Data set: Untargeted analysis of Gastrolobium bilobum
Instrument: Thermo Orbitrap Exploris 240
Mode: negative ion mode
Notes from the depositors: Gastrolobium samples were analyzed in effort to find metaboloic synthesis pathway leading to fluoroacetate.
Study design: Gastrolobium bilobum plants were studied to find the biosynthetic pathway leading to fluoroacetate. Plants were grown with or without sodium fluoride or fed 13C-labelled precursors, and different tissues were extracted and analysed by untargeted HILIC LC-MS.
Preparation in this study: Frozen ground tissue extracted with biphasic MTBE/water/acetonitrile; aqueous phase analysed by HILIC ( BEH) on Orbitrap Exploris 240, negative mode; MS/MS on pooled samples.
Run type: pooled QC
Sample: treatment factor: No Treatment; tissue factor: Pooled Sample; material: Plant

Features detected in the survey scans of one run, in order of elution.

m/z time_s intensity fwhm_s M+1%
213.883 37 5.0e4 1 -
127.948 37 7.3e4 3 -
187.098 37 5.9e4 3 -
313.090 37 1.6e5 3 -
231.081 37 7.9e4 3 -
274.890 38 5.3e4 5 -
296.100 38 5.5e5 7 -
286.071 38 2.1e5 7 14
61.990 38 7.6e4 0 -
134.895 38 1.5e5 20 -
68.996 38 7.0e4 1 -
421.164 38 5.4e4 3 -
227.058 38 3.9e5 1 -
229.901 38 8.1e4 21 -
215.056 39 1.1e5 3 -
102.020 39 9.3e4 4 -
542.114 39 6.8e4 3 -
377.182 39 5.6e4 4 -
93.008 39 4.3e5 6 -
163.897 39 6.0e4 8 -
394.172 39 5.3e4 5 -
191.932 39 4.9e4 4 -
97.029 39 1.5e5 2 -
222.026 40 2.5e5 2 -
273.023 40 1.5e5 2 -
258.955 40 7.0e4 2 -
479.109 40 8.4e4 5 -
244.008 40 7.7e4 2 -
68.996 40 7.1e4 6 -
281.063 40 7.1e4 5 -
545.091 40 6.3e4 5 -
160.033 40 5.4e4 2 -
285.909 40 5.3e4 8 -
173.926 40 3.6e5 27 -
540.100 40 5.3e5 5 26
295.115 40 7.5e4 3 -
53.012 41 8.0e4 5 -
240.036 41 2.5e5 4 -
291.033 41 1.3e5 4 -
232.119 41 6.8e4 2 -
213.017 41 9.1e4 4 -
129.936 41 1.7e5 20 -
177.040 41 6.2e4 4 -
223.057 41 5.8e5 2 8
274.054 41 9.3e4 2 -
288.068 41 7.1e4 3 -
133.992 41 5.6e4 4 -
362.875 42 5.5e4 17 -
196.038 42 1.6e5 3 -
339.838 42 8.1e4 8 -
297.104 42 7.7e4 7 -
198.035 42 5.4e4 2 -
188.093 42 5.1e4 2 -
194.906 42 1.4e5 14 -
231.916 42 5.4e4 3 -
93.008 42 4.0e5 1 -
253.031 43 6.2e4 4 -
160.089 43 6.7e4 2 -
448.183 43 2.6e5 4 24
75.009 43 6.4e4 16 -
188.942 44 1.0e5 12 -
314.013 44 5.1e4 8 -
160.842 44 2.8e5 20 -
188.065 44 1.2e5 2 -
236.953 44 5.7e4 8 -
153.869 44 5.6e4 3 -
421.164 44 6.4e4 3 -
286.986 44 1.1e5 2 -
195.811 44 1.1e5 3 -
250.057 44 1.1e5 2 -
418.099 44 8.3e4 4 -
389.135 44 6.1e4 5 -
227.055 44 5.1e4 5 -
93.008 44 4.3e5 1 -
169.834 44 1.3e5 7 -
244.004 44 1.1e5 4 -
225.017 44 7.5e4 2 -
259.816 44 7.3e4 6 -
209.043 44 1.4e5 2 -
199.805 44 7.0e4 3 -
257.819 44 2.1e5 6 -
197.963 44 1.7e5 15 -
213.879 44 1.2e5 15 -
197.808 45 1.3e5 4 -
246.060 45 6.7e4 3 -
235.021 45 5.1e4 7 -
255.822 45 2.1e5 7 -
181.072 45 9.0e4 2 -
170.871 45 6.3e4 6 -
164.836 45 1.1e5 15 -
253.068 45 5.8e4 4 -
168.989 45 5.5e4 2 -
227.059 45 5.3e4 5 -
162.085 45 8.0e4 3 -
162.839 45 2.8e5 20 -
451.201 45 5.2e4 4 -
342.877 45 5.1e4 9 -
131.035 45 4.9e5 1 -
171.832 46 7.5e4 8 -
215.093 46 6.4e4 3 -
177.903 46 6.2e4 9 -
118.924 46 6.1e4 23 -
173.046 46 7.3e4 3 -
315.833 46 5.2e4 4 -
68.996 46 9.5e4 3 -
93.008 46 4.0e5 2 -
296.137 47 5.4e4 4 -
199.022 47 9.6e4 2 -
115.040 47 8.0e4 9 -
216.013 47 1.4e5 3 -
230.960 47 2.2e5 2 -
132.038 47 9.5e4 2 -
310.116 47 6.0e4 6 -
215.877 48 5.6e4 1 -
155.874 48 5.6e4 7 -
323.062 48 8.1e4 3 -
299.040 48 5.1e4 7 -
339.066 48 9.2e4 4 -
93.008 48 4.0e5 1 -
337.070 48 2.9e5 4 -
363.081 48 7.8e4 5 -
357.098 49 2.1e5 4 25
249.044 49 1.8e5 8 -
233.943 49 1.1e5 8 -
415.086 49 1.0e5 4 -
189.932 49 6.7e4 26 -
365.092 49 1.4e5 4 22
101.941 49 5.5e4 6 -
57.976 49 6.2e4 12 -
258.916 49 1.8e5 24 -
289.166 49 6.0e4 3 -
102.957 49 5.9e4 12 -
348.102 49 1.4e5 4 -
338.073 49 5.2e4 2 -
180.973 50 5.2e4 6 -
180.900 50 1.2e5 20 -
198.040 50 7.4e4 7 -
198.046 51 2.8e5 7 -
128.960 51 1.9e5 18 -
345.119 51 6.7e4 3 -
200.053 51 5.4e4 8 -
231.945 51 1.6e5 8 -
135.045 51 6.7e4 1 -
231.077 51 4.4e5 14 -
299.065 51 7.1e4 4 -
170.024 52 3.8e5 7 15
298.037 52 4.3e5 7 -
233.972 52 4.0e5 7 -
287.150 52 7.2e4 4 -
137.057 52 8.7e4 3 -
199.050 52 8.5e4 7 -
180.053 52 1.1e5 6 -
250.047 52 6.9e4 4 -
262.975 52 8.4e4 7 -
232.081 52 7.7e4 9 -
187.061 52 6.7e4 3 -
294.073 52 6.2e4 1 -
235.058 53 1.6e5 3 -
131.035 53 1.0e5 2 -
227.054 53 5.5e4 3 -
173.046 53 7.1e4 1 -
99.009 53 2.5e5 4 -
215.877 53 5.2e4 4 -
100.004 53 4.3e5 2 -
136.863 53 5.4e4 5 -
157.014 54 2.1e5 2 -
127.924 54 1.0e5 4 -
381.068 54 7.6e4 2 -
100.004 54 4.3e5 1 -
72.993 54 2.3e5 4 -
274.019 54 5.6e4 3 -
316.055 54 5.6e4 9 -
190.044 54 8.5e4 3 -
213.017 54 2.4e5 3 -
137.036 54 9.2e4 3 -
172.025 55 6.3e4 5 -
100.004 55 3.9e5 4 -
128.960 55 1.9e5 8 -
223.046 55 1.8e5 3 -
177.040 55 2.5e5 3 -
291.034 55 1.3e5 3 -
240.036 55 4.7e5 3 -
157.051 55 1.8e5 5 -
339.066 55 1.1e5 3 -
129.976 55 1.2e5 4 -
215.014 55 8.7e4 3 -
99.009 55 4.3e5 2 -
150.056 56 8.5e4 5 -
337.069 56 2.8e5 3 17
433.208 56 1.1e5 2 -
415.086 56 1.1e5 3 -
111.009 56 2.5e5 1 -
450.198 56 1.1e5 3 46
336.999 57 5.6e4 6 -
145.051 57 5.4e4 5 -
194.924 57 5.0e4 1 -
349.078 57 1.3e5 5 -
173.082 57 1.5e5 2 -
340.921 57 7.9e4 2 -
190.054 57 5.6e4 3 -
273.942 57 9.4e4 2 -
315.884 57 5.9e4 2 -
253.031 58 1.2e5 4 -
292.031 58 5.6e5 8 -
226.012 58 7.6e4 3 -
146.035 58 7.1e4 2 -
382.081 58 5.0e4 2 -
191.056 58 7.7e4 3 -
91.009 58 1.3e5 2 -
337.078 58 8.7e4 4 -
332.096 58 6.5e4 2 -
63.504 58 5.4e4 2 -
281.099 58 4.9e5 3 11
286.091 58 2.1e5 4 -
303.081 58 1.5e5 4 -
209.989 58 5.8e4 2 -
273.961 58 5.8e4 1 -
219.107 59 2.9e5 3 -
176.064 59 7.3e4 2 -
160.062 59 6.6e4 3 -
318.029 59 2.4e5 2 20
254.080 59 8.5e4 2 -
115.004 59 8.8e4 1 -
319.055 59 7.0e4 1 -
302.065 59 6.5e4 1 -
459.196 59 5.0e4 1 -
414.102 59 1.4e5 3 -
446.039 59 9.7e4 2 -
231.939 59 8.3e4 3 -
430.075 59 5.9e4 1 -
437.214 60 1.2e5 2 -
352.089 60 9.2e4 2 -
307.935 60 1.3e5 5 -
132.992 60 8.0e4 2 -
68.014 60 6.2e4 4 -
401.947 60 6.2e4 1 -
227.059 60 1.4e5 3 -
232.081 60 8.5e4 1 -
274.981 60 6.0e4 1 -
78.919 60 1.1e5 2 -
63.504 60 9.2e4 2 -
220.767 60 8.5e4 2 -
115.004 60 7.6e4 1 -
405.094 60 1.3e5 4 -
56.749 60 7.1e4 1 -
250.003 60 3.0e5 5 -
80.917 61 2.0e5 1 -
176.817 61 1.8e5 5 -
197.007 61 1.6e5 4 -
369.007 61 1.1e5 4 -
345.963 61 8.9e4 4 -
102.020 61 8.7e4 3 -
423.105 61 6.1e5 4 21
383.081 61 8.0e4 3 -
430.987 61 1.6e5 4 -
113.990 61 8.0e4 1 -
331.948 61 4.8e5 5 22
365.073 61 2.0e5 4 -
554.996 61 1.4e5 5 -
302.066 61 1.3e5 3 -
596.944 61 6.4e4 1 -
166.996 61 5.1e5 5 -
256.971 61 3.5e5 5 -
309.046 61 3.0e5 4 -
115.921 61 6.6e4 2 -
405.006 62 1.3e5 5 -
63.504 62 1.2e5 1 -
415.013 62 2.0e5 5 -
117.019 62 1.7e5 4 -
324.958 62 1.3e5 3 -
273.961 62 1.0e5 4 -
80.917 62 2.0e5 1 -
291.947 62 1.6e5 3 -
182.970 62 3.1e5 4 -
224.763 62 1.6e5 3 -
68.002 62 1.2e5 8 -
308.984 62 2.9e5 4 -
129.936 62 1.9e5 7 -
425.003 62 1.8e5 3 -
78.919 62 1.7e5 2 -
238.009 62 1.6e5 1 -
410.021 62 1.4e5 3 -
63.504 62 9.9e4 1 -
183.986 62 9.2e4 2 -
275.041 62 7.3e4 1 -
308.956 62 2.0e5 4 -
478.107 62 1.5e5 2 -
180.813 62 1.4e5 5 -
383.004 62 8.6e4 1 -
272.026 62 1.6e5 4 -
280.916 62 1.4e5 5 -
337.019 62 1.2e5 3 -
346.016 62 9.1e4 1 -
353.031 63 3.0e5 3 -
435.958 63 2.9e5 3 -
257.987 63 1.9e5 2 -
311.169 63 1.5e5 4 -
669.131 63 1.3e5 1 -
156.975 63 1.0e5 2 -
351.032 63 3.2e5 2 -
274.948 63 2.8e5 3 -
222.765 63 2.1e5 2 -
112.012 63 2.0e5 5 -
80.917 63 1.7e5 1 -
381.031 63 1.4e5 4 -
297.153 63 8.7e4 2 -
329.085 63 2.2e5 2 -
503.195 63 1.4e5 4 -
325.184 63 1.3e5 2 -
176.064 63 1.1e5 4 -
80.975 63 1.0e5 5 -
399.936 63 8.7e4 3 -
272.935 63 4.2e5 5 -
307.083 63 3.2e5 3 -
178.815 63 2.7e5 4 -
259.007 63 2.7e5 5 -
101.024 63 2.3e5 6 -
367.088 63 1.9e5 5 -
418.955 63 1.7e5 4 -
348.015 63 1.2e5 4 -
517.211 63 1.1e5 2 -
295.031 63 9.7e4 2 -
245.007 63 7.3e4 2 -
386.073 63 2.4e5 3 -
189.004 63 1.3e5 4 -
254.933 63 5.1e5 4 -
93.008 63 4.9e5 19 -
477.104 63 4.0e5 3 -
113.990 63 1.1e5 3 -
129.976 63 8.2e4 2 -
71.014 63 5.5e5 4 -
100.012 63 3.9e5 7 -
73.029 63 2.6e5 4 -
239.030 63 2.3e5 6 -
350.034 63 9.6e4 2 -
194.046 63 9.3e4 1 -
88.004 63 8.1e4 1 -
212.979 63 6.4e4 2 -
252.935 64 5.3e5 4 -
174.017 64 3.8e5 2 -
147.030 64 2.8e5 4 -
307.017 64 1.8e5 6 -
337.078 64 1.0e5 2 -
228.084 64 7.7e4 1 -
192.023 64 3.1e5 4 -
353.109 64 1.6e5 3 -
356.013 64 1.5e5 5 -
280.031 64 1.4e5 3 -
118.993 64 1.4e5 4 -
314.101 64 1.6e5 6 -
325.184 64 9.4e4 2 -
115.004 64 1.8e5 2 -
339.105 64 1.5e5 3 -
386.056 64 1.0e5 4 -
57.035 64 6.5e5 7 -
304.029 64 8.3e4 1 -
174.008 64 7.8e4 2 -
101.013 64 5.4e4 2 -
144.002 64 3.0e5 4 -
382.063 64 3.0e5 1 -
336.999 64 2.9e5 1 -
221.019 64 1.7e5 6 -
275.041 64 1.4e5 2 -
348.043 64 8.4e4 1 -
364.052 65 5.5e5 1 -
83.014 65 2.8e5 5 -
163.025 65 1.5e5 5 -
445.123 65 1.1e5 1 -
145.003 65 9.6e4 2 -
127.004 65 8.6e4 1 -
357.005 65 2.6e5 1 -
375.016 65 1.1e5 2 -
316.108 65 4.9e5 5 -
620.325 65 6.5e4 1 -
145.014 65 5.9e5 5 -
322.114 65 3.0e5 2 -
236.041 65 2.1e5 4 -
91.000 65 3.3e5 3 -
271.106 65 2.4e5 5 -
315.105 65 1.2e5 4 -
297.153 65 5.1e4 3 -
190.036 65 3.5e5 3 -
196.108 65 1.5e5 2 -
184.075 65 9.6e4 2 -
266.090 65 9.1e4 2 -
91.024 65 5.3e4 11 -
380.183 65 5.1e4 1 -
177.040 66 8.3e4 2 -
492.314 66 1.4e5 2 -
307.083 66 5.0e4 2 -
343.209 66 6.2e4 2 -
385.099 66 6.6e4 2 -
229.001 66 5.3e4 1 -
211.094 66 2.1e5 3 -
85.029 67 6.1e5 2 -
223.046 67 5.9e4 3 -
149.046 67 2.2e5 6 -
128.960 67 1.6e5 6 -
154.062 67 1.0e5 3 -
146.035 67 6.7e4 4 -
